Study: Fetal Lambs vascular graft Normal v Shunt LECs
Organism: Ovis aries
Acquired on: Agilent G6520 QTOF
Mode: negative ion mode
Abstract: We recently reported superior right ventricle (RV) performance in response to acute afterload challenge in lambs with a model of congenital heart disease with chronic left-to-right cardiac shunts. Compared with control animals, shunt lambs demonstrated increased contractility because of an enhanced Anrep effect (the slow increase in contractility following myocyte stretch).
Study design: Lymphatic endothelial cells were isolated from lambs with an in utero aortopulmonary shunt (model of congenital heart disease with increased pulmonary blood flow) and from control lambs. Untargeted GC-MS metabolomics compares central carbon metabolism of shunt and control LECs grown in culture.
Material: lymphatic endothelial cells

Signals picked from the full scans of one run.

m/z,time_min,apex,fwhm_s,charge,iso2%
434.870,20.04,9.1e2,8,-,-
443.254,20.05,7.9e2,47,-,-
438.851,20.07,1.2e3,17,-,-
388.543,20.07,8.3e2,8,-,-
305.221,20.07,8.1e2,17,-,-
143.107,20.09,1.5e3,292,-,-
398.858,20.09,1.4e3,39,-,-
798.086,20.09,8.9e2,11,-,-
251.018,20.10,1.0e3,30,-,-
234.921,20.10,9.1e2,15,-,-
335.899,20.12,1.0e3,11,-,-
1062.014,20.12,8.6e2,72,-,-
809.109,20.14,1.1e3,6,-,-
265.146,20.14,8.3e2,31,-,-
194.890,20.15,1.6e3,14,-,-
156.945,20.15,1.1e3,12,-,-
168.835,20.15,8.3e2,54,-,-
218.927,20.15,8.0e2,14,-,-
234.918,20.17,1.2e3,13,-,-
382.547,20.19,1.3e3,15,-,-
227.201,20.19,9.6e2,33,-,-
434.870,20.19,8.3e2,7,-,-
766.096,20.20,1.5e3,14,1,-
282.254,20.20,1.2e3,10,-,-
430.832,20.20,8.5e2,10,-,-
265.150,20.22,9.5e2,14,-,-
243.967,20.24,8.6e2,22,-,-
294.889,20.24,8.4e2,43,-,-
233.922,20.27,1.0e3,11,-,-
424.837,20.27,8.6e2,19,-,-
274.881,20.27,8.0e2,20,-,-
475.841,20.29,1.4e3,66,-,-
414.840,20.29,1.4e3,11,-,-
223.019,20.29,1.0e3,8,-,-
176.045,20.30,1.2e3,92,-,-
311.168,20.30,9.7e2,22,-,-
280.944,20.30,8.7e2,5,-,-
398.861,20.32,1.5e3,14,-,-
252.906,20.32,1.2e3,20,-,-
264.034,20.32,8.1e2,26,-,-
